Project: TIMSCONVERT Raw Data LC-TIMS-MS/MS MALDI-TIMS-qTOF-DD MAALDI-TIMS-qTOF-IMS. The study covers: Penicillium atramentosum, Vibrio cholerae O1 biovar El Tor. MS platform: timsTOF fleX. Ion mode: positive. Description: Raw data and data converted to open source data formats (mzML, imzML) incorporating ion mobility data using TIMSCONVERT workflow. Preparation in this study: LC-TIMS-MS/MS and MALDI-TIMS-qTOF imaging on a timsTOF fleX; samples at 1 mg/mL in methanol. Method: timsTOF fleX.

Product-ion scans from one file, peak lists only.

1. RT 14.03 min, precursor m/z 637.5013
           mz    norm. int.
     637.4771             8
     637.5049           100
     637.5129            16
     637.5648             8

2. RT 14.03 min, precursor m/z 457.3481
           mz    norm. int.
     145.1054            13
     247.1532            16
     321.2493            16
     359.1400            10
     376.1063            12
     390.2484            17
     457.3442            17
     457.3476            28
     457.3510            35
     457.3544           100

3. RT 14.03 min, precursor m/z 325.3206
           mz    norm. int.
      98.1077             7
     100.1151            16
     200.2408            18
     265.2920            23
     282.2117             8
     282.3179             4
     308.2971            21
     325.3209           100
     325.3238            94

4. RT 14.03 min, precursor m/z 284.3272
           mz    norm. int.
     184.2108           100
     186.2217            70
     187.2323            91
     242.2513            83
     267.1923            36

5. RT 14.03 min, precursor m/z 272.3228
           mz    norm. int.
     103.1339             7
     185.2138             7
     186.2238            14
     187.2236            21
     272.3261           100

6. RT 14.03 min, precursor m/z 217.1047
           mz    norm. int.
     217.1024            24
     217.1047            78
     217.1070           100
     217.1094            51
     217.1117            21

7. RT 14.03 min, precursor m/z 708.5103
           mz    norm. int.
     102.0918            22
     663.4512            41
     663.4634            21
     664.4569            24
     664.4773            15
     665.4553            19
     678.1978             2
     705.1987             5
     706.5716             7
     708.5178           100

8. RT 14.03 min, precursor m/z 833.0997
           mz    norm. int.
      99.0805            54
      99.0821            99
     101.0979            43
     117.0928            57
     157.1239            66
     157.1259            45
     830.5750            42
     830.5840            54
     833.0999           100
     833.1091            46

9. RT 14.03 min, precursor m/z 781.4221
           mz    norm. int.
     112.0524            14
     117.0962            15
     169.0857            15
     527.3365             9
     759.4573             6
     779.4853            16
     781.4189            40
     781.4233            30
     781.4277            54
     781.4322           100

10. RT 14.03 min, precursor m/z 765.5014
           mz    norm. int.
      99.0821            46
     115.1159            61
     117.0945            37
     324.8964            44
     532.3708            47
     748.2372            37
     750.7378            36
     763.8621            87
     763.8708            42
     765.5096           100

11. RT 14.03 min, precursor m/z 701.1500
           mz    norm. int.
     133.0870            64
     133.0888            70
     173.1560            68
     173.1581            58
     177.1147            67
     235.1638            57
     358.9154            57
     701.1507            61
     701.1549            59
     701.1591           100

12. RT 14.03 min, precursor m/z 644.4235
           mz    norm. int.
     319.8856            54
     379.2572            52
     624.4218            52
     624.7496            70
     627.4107            56
     642.4181            55
     642.6664            59
     644.4183            62
     644.4223           100
     644.4263            81

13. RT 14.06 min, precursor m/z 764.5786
           mz    norm. int.
     101.0708            10
     101.0724            23
     102.0870             5
     102.0902            12
     102.0918            21
     102.0934            14
     102.0950             9
     102.1269            13
     102.1285           100
     102.1301            60

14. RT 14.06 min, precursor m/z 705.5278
           mz    norm. int.
      95.0884             8
     111.1193             4
     151.1462             7
     171.1014             5
     211.0976             5
     377.2748             8
     703.5546             4
     703.5881             5
     705.5302           100

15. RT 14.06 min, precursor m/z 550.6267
           mz    norm. int.
     550.5500             5
     550.6316           100
     550.6427            31
     550.6909             4
     550.7465             6
     551.0507             1

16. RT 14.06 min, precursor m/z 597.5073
           mz    norm. int.
     595.4885            23
     595.5039            12
     595.6042            10
     597.5070           100
     597.5147            46

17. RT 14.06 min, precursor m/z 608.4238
           mz    norm. int.
     255.2831            64
     270.7247            75
     271.2111            75
     302.7232            62
     313.2558            64
     313.3117           100
     359.7602            80
     368.2653            74
     455.3222            94
     599.7534            83

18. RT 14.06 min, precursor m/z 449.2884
           mz    norm. int.
     112.0508            18
     147.0804            10
     157.0645            15
     449.2929           100

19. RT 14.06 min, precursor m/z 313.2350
           mz    norm. int.
     270.2439             4
     313.2334            24
     313.2362           100
     313.2390            36

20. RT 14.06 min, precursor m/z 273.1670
           mz    norm. int.
     186.1527            11
     273.1691           100

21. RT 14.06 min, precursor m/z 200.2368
           mz    norm. int.
     116.1440             4
     116.1457             6
     116.1474             1
     117.1475             1
     200.2386           100

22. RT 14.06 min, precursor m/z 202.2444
           mz    norm. int.
     116.1457            35
     117.1510            19
     202.2449            30
     202.2472           100

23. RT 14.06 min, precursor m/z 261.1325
           mz    norm. int.
     102.9591             4
     258.3067             2
     261.1285            20
     261.1310            96
     261.1336           100
     261.1361            45

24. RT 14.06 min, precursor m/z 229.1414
           mz    norm. int.
     116.0622            13
     229.1421            57
     229.1445           100

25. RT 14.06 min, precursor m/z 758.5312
           mz    norm. int.
     756.5292           100
     758.5300             2
     758.5387             5

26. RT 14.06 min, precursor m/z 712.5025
           mz    norm. int.
     459.3437            40
     475.3584            31
     513.0391            37
     688.4836            31
     696.9475            31
     710.4667            73
     712.4984            86
     712.5026            42
     712.5068            72
     712.5110           100

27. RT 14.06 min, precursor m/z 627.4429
           mz    norm. int.
     215.1486            99
     247.8319            76
     248.1678            87
     266.1833            98
     325.8883            78
     478.6787            86
     543.8961            88
     609.4011            80
     621.7632            77
     625.4174           100

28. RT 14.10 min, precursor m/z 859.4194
           mz    norm. int.
     107.9669            12
     123.9412            19
     187.1501            12
     200.2341            16
     200.2363            25
     200.2408           100
     200.2453            20
     249.8885            16
     593.5966            17
     857.5699            13

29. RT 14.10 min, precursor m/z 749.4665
           mz    norm. int.
     100.1135             6
     123.1193            11
     130.1609             7
     419.3027             9
     691.5139            45
     692.5116             8
     692.5199            13
     693.4892             8
     747.5976             7
     749.4740           100

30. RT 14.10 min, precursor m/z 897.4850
           mz    norm. int.
     115.1142            29
     115.1176            23
     117.0945            26
     895.0289            20
     895.9368            23
     897.4794            20
     897.4842            35
     897.4890           100
     897.4937            33
     897.4984            53

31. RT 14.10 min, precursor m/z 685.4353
           mz    norm. int.
     139.1133             2
     161.1366             3
     382.3100             1
     411.3450             1
     665.8915             1
     666.4748             2
     669.6198             2
     683.5872             3
     685.4352            42
     685.4394           100

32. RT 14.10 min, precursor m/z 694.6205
           mz    norm. int.
      95.0899            26
     133.0870            26
     133.0888            68
     133.0925            27
     327.2162            28
     694.6132            52
     694.6174            43
     694.6216           100
     694.6257            66
     694.6299            33

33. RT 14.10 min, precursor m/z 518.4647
           mz    norm. int.
     198.1488            34
     198.1532           100
     211.1825            97
     211.1917            32
     404.2448            25
     460.3060            19
     516.4486            38

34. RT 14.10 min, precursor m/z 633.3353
           mz    norm. int.
     103.0392             7
     142.0625             8
     222.1373             7
     296.1903             7
     465.3170             8
     476.0719             8
     633.3303            16
     633.3343            48
     633.3383            38
     633.3423           100

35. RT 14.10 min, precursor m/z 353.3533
           mz    norm. int.
     127.0783            16
     130.1609            11
     227.2133            14
     281.2859             8
     309.2940            12
     310.3510            25
     338.2705             8
     353.3507            27
     353.3537            25
     353.3567           100

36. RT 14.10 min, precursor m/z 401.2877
           mz    norm. int.
     124.0891             5
     149.0938             5
     199.0730             4
     225.0864             4
     243.1031             3
     275.0502             2
     333.2092             4
     401.2858            27
     401.2890            97
     401.2922           100

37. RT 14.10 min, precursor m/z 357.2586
           mz    norm. int.
     119.0745            13
     119.0762            19
     357.2617           100

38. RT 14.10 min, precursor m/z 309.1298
           mz    norm. int.
     133.0870             6
     174.0179             4
     175.0367             6
     309.1300            15
     309.1328           100

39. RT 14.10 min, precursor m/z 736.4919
           mz    norm. int.
      97.1022            16
     115.1125            25
     347.2816            15
     728.8307            17
     733.4840            20
     734.2246            21
     734.5158            24
     734.7257            36
     736.4872            41
     736.4958           100

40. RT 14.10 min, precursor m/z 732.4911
           mz    norm. int.
     115.1125            56
     173.1539            34
     730.1666            60
     730.5126            81
     730.7988            46
     730.8415            64
     732.4829            60
     732.4915           100

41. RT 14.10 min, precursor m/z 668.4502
           mz    norm. int.
     117.0928            62
     236.1535            59
     272.1957            71
     301.2211            66
     440.7721            63
     515.8635            60
     666.4667            76
     666.6870            65
     666.9481            77
     668.4508           100

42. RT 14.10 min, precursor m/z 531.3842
           mz    norm. int.
     331.2132             8
     403.2572            50
     515.3539           100
     531.3832            65

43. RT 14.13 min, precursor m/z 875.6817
           mz    norm. int.
     109.0649            17
     153.0933            19
     215.1277            33
     873.6378            21
     873.6425            30
     875.6708            34
     875.6755            51
     875.6848           100
     875.6895            69
     875.6942            21

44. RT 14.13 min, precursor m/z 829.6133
           mz    norm. int.
      95.0884            20
     100.1151            17
     158.9655            15
     588.3719            14
     691.5139            18
     692.5157            14
     827.6127            23
     827.7491             9
     829.6097            72
     829.6188           100

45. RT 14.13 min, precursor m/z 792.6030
           mz    norm. int.
     123.9412             5
     128.1423             6
     128.1459             6
     130.1591            41
     130.1609           100
     130.1627            45
     131.1634            10
     707.5759             5
     792.5994             5
     792.6039            14

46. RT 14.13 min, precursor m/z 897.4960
           mz    norm. int.
     107.9685            21
     115.1142            55
     890.6328            20
     892.5344            20
     897.4842            21
     897.4890            57
     897.4937            61
     897.4984           100
     897.5031            58
     897.5079            19

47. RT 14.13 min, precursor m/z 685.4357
           mz    norm. int.
     100.1135             8
     130.0887             6
     399.2782             5
     427.3105             3
     683.5211             4
     683.5252             6
     685.4270            18
     685.4352           100
     685.4394            92
     685.4435            41

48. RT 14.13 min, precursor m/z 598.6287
           mz    norm. int.
     596.4915             4
     598.6238            56
     598.6277            87
     598.6316           100
     598.6354            28

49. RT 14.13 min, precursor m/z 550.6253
           mz    norm. int.
     550.6241            17
     550.6279            25
     550.6316           100
     550.6353            34

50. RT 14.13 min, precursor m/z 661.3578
           mz    norm. int.
     115.1108            57
     243.1721            72
     320.6520            91
     531.6892            61
     647.4265            74
     659.4195            59
     659.4438            92
     659.6874            61
     661.3566           100
     661.3647            64

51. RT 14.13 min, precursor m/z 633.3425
           mz    norm. int.
     127.0374            22
     199.0953            13
     316.9895            13
     561.3928            12
     631.4109            13
     633.3343            13
     633.3383            20
     633.3423           100
     633.3463            57
     633.3502            49

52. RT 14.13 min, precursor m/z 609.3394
           mz    norm. int.
     221.1422             1
     475.3033             1
     543.0782             1
     607.3392             1
     609.3387            33
     609.3427           100
     609.3466            48

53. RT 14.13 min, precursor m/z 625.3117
           mz    norm. int.
      97.1038            10
     109.0649             8
     133.0870             9
     289.2394             7
     417.2924             8
     599.0956             7
     625.3027            24
     625.3107            27
     625.3146            76
     625.3185           100

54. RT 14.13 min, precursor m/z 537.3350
           mz    norm. int.
      96.0555             9
     136.0899             9
     170.1003            10
     383.1262             6
     470.1736            12
     488.3071             9
     535.3868             5
     535.3941            10
     537.3375            67
     537.3411           100

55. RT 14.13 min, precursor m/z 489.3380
           mz    norm. int.
     155.1079             7
     415.2966             5
     444.2959             4
     487.3682             3
     489.3377            30
     489.3412            35
     489.3447           100

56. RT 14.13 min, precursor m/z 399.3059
           mz    norm. int.
     107.0755             8
     121.0676             8
     239.1524             2
     315.1606             5
     343.2266             2
     343.2295             3
     357.1483             5
     357.1512             4
     399.3066            47
     399.3098           100

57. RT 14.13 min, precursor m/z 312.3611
           mz    norm. int.
     312.3614            27
     312.3642            49
     312.3670           100
     312.4368             9

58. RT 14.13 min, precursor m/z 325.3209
           mz    norm. int.
      97.1022            36
     125.1334            19
     125.1369            29
     141.1016             7
     214.2571            17
     282.3179            33
     282.3205            15
     285.1581             7
     308.2998            23
     325.3238           100

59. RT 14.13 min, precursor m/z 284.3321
           mz    norm. int.
     186.1829            16
     284.3288            19
     284.3315            16
     284.3341           100

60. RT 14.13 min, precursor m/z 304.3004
           mz    norm. int.
     212.2356             4
     212.2379             6
     212.2402            14
     212.2425            14
     213.2383             4
     304.3007            18
     304.3035           100

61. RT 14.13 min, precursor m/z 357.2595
           mz    norm. int.
     274.0604             3
     357.2588            24
     357.2617            85
     357.2647           100

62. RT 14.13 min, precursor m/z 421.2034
           mz    norm. int.
     105.0558            10
     218.0791            18
     323.9542             2
     347.1667            17
     421.1978            13
     421.2011            25
     421.2043            59
     421.2076           100

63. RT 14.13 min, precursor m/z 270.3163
           mz    norm. int.
     102.1285             1
     186.2217             1
     186.2238             2
     186.2260             1
     270.3166            68
     270.3192           100

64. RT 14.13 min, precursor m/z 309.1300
           mz    norm. int.
     107.0722            30
     309.1300            29
     309.1328           100

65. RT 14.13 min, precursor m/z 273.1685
           mz    norm. int.
     133.9836             9
     273.1665            16
     273.1691           100
     273.1717            50

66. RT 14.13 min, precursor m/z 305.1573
           mz    norm. int.
     126.9750             8
     305.1586            60
     305.1614           100

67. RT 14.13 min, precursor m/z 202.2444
           mz    norm. int.
     116.1440            37
     117.1475            54
     202.2472           100

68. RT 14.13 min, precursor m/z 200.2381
           mz    norm. int.
     116.1440             4
     116.1457             9
     200.2386            40
     200.2408           100

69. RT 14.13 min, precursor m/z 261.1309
           mz    norm. int.
     260.1208             6
     261.1310            24
     261.1336           100
     261.1361            17
     261.2459             2

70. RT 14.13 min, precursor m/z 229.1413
           mz    norm. int.
     131.0621            10
     210.9966             4
     229.1421            13
     229.1445           100

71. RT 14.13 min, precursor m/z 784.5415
           mz    norm. int.
     301.2211            16
     657.9432            17
     770.7433            18
     782.5679            21
     782.9216            16
     784.5319            44
     784.5363            23
     784.5407            38
     784.5452           100
     784.5496            42

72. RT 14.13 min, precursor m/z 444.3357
           mz    norm. int.
     101.0963            40
     121.0710            83
     199.0774            50
     227.1276           100
     270.0854            39
     300.1606            39
     300.1689            48

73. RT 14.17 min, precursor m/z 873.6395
           mz    norm. int.
     113.1357            77
     117.0911            99
     129.1388            60
     133.1052            74
     141.1655           100
     703.5588            45
     871.5465            51
     873.6331            70
     873.6378            94
     873.6518            49

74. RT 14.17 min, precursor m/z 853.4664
           mz    norm. int.
     115.1125            13
     117.0945            14
     147.1034            15
     181.1183            16
     314.2439            19
     851.5737            17
     851.5922            26
     853.4608            26
     853.4700           100
     853.4747            38

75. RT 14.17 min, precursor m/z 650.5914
           mz    norm. int.
     133.0888           100
     177.1126            33
     219.2147            12
     283.1788            58
     329.2461            28
     451.3653            15
     648.4884            24
     648.5327            23
     650.5988            93

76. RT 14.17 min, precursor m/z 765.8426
           mz    norm. int.
     113.1373            18
     115.1142            26
     185.1342            19
     438.3238            19
     756.4727            18
     763.8403            24
     763.8578            18
     763.9670            19
     764.1898            28
     765.8463           100

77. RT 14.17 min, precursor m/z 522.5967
           mz    norm. int.
     522.5934            70
     522.6042           100

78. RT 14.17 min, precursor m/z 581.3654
           mz    norm. int.
     111.0443             9
     169.0488             7
     209.0979             7
     361.2454             5
     378.2177            11
     484.0978             9
     579.3149            21
     581.3630            31
     581.3668           100
     581.3706            93

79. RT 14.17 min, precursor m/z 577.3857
           mz    norm. int.
     333.1803             6
     575.2902             9
     577.3919           100

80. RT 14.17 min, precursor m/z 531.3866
           mz    norm. int.
     118.0781            22
     118.1211            17
     121.0641            23
     133.0907            20
     147.0823            29
     397.2095            17
     515.3539            33
     516.3660            17
     531.3832           100
     531.3904            43

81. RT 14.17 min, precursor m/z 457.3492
           mz    norm. int.
     102.0918             7
     102.1301            13
     299.1676             9
     388.1410            11
     391.1011             8
     399.2561             3
     402.0523             3
     457.3442            23
     457.3510            63
     457.3544           100

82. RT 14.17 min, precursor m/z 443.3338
           mz    norm. int.
     101.0963            10
     299.1649             5
     300.1743             6
     359.1969             5
     368.2107             6
     399.2530             7
     425.3365             5
     427.3073             5
     428.3140             8
     443.3371           100

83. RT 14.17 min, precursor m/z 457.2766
           mz    norm. int.
     456.3276            17
     456.9658             6
     457.2429            12
     457.2766           100
     457.2834            66

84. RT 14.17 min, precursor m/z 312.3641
           mz    norm. int.
     114.1346             8
     312.3642           100
     312.3670            52

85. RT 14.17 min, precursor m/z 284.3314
           mz    norm. int.
     284.1796             1
     284.2941             4
     284.3315            76
     284.3341           100
     284.3368            43
     284.3394            24

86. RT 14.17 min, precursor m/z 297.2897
           mz    norm. int.
      97.1100            15
     111.1193            15
     186.2195            21
     254.2843            33
     297.2928           100

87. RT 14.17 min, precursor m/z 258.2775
           mz    norm. int.
     102.0918             5
     258.2788            14
     258.2813           100

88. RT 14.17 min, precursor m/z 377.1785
           mz    norm. int.
     116.0554             6
     132.9904             8
     135.0099             6
     174.0138             6
     229.0081             9
     242.9873             5
     377.1736            22
     377.1766            34
     377.1797           100
     377.1828            98

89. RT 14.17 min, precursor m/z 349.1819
           mz    norm. int.
     215.0930             6
     281.0051             6
     317.1189             2
     349.1806            17
     349.1836            74
     349.1866           100

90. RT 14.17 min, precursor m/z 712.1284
           mz    norm. int.
     115.0769            67
     117.0911            68
     199.0953            70
     243.1795           100
     330.2418            95
     432.2935            91
     678.9510            80
     688.4630            77
     709.8223            68
     712.1188            66

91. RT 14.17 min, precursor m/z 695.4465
           mz    norm. int.
     101.0979            63
     234.1785            56
     311.1978            50
     673.7850            49
     674.9382            59
     677.6711            52
     693.4517            91
     693.4559           100
     693.7139            55
     693.7930            67

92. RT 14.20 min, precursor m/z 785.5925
           mz    norm. int.
     249.1546             8
     556.3122            10
     650.5021             5
     685.4394            10
     783.5850             8
     783.6027            11
     783.6469             5
     785.5857            79
     785.5945           100
     785.6034            63

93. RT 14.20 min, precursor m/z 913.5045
           mz    norm. int.
      99.0805            26
     101.0994            28
     117.0911            29
     117.0928            42
     868.8847            34
     911.8956            51
     913.4997           100
     913.5045            85
     913.5092            34
     913.5140            38

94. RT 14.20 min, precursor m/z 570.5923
           mz    norm. int.
     555.4180             4
     570.5923            16
     570.5961            44
     570.5999           100

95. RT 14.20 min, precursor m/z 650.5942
           mz    norm. int.
     133.0888            37
     134.0898             6
     283.1761            19
     283.1841            16
     284.1796            10
     305.2083             8
     385.2355             9
     451.3821             9
     648.5568             7
     650.5947           100

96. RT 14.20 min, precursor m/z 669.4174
           mz    norm. int.
     101.0597            53
     101.0613            45
     128.1441            28
     133.0888            27
     535.2552            21
     652.4704            29
     652.4744            24
     669.4113            40
     669.4154           100
     669.4236            86

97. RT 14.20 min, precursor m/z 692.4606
           mz    norm. int.
     157.1080            32
     243.1795            37
     456.3309            33
     485.0893            35
     689.9398            33
     690.2263            39
     690.4463            35
     690.4630            41
     692.4575            46
     692.4658           100

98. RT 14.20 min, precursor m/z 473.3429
           mz    norm. int.
     128.1476            10
     171.1034            13
     200.2028            10
     233.1929            10
     324.1846            13
     399.2530            13
     473.3381            22
     473.3416            40
     473.3450            34
     473.3484           100

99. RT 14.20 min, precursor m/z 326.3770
           mz    norm. int.
     186.2260             3
     326.3763            13
     326.3792           100

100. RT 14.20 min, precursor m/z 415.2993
           mz    norm. int.
     119.0848            30
     133.0907            49
     207.1215            29
     398.0666            42
     415.2966           100
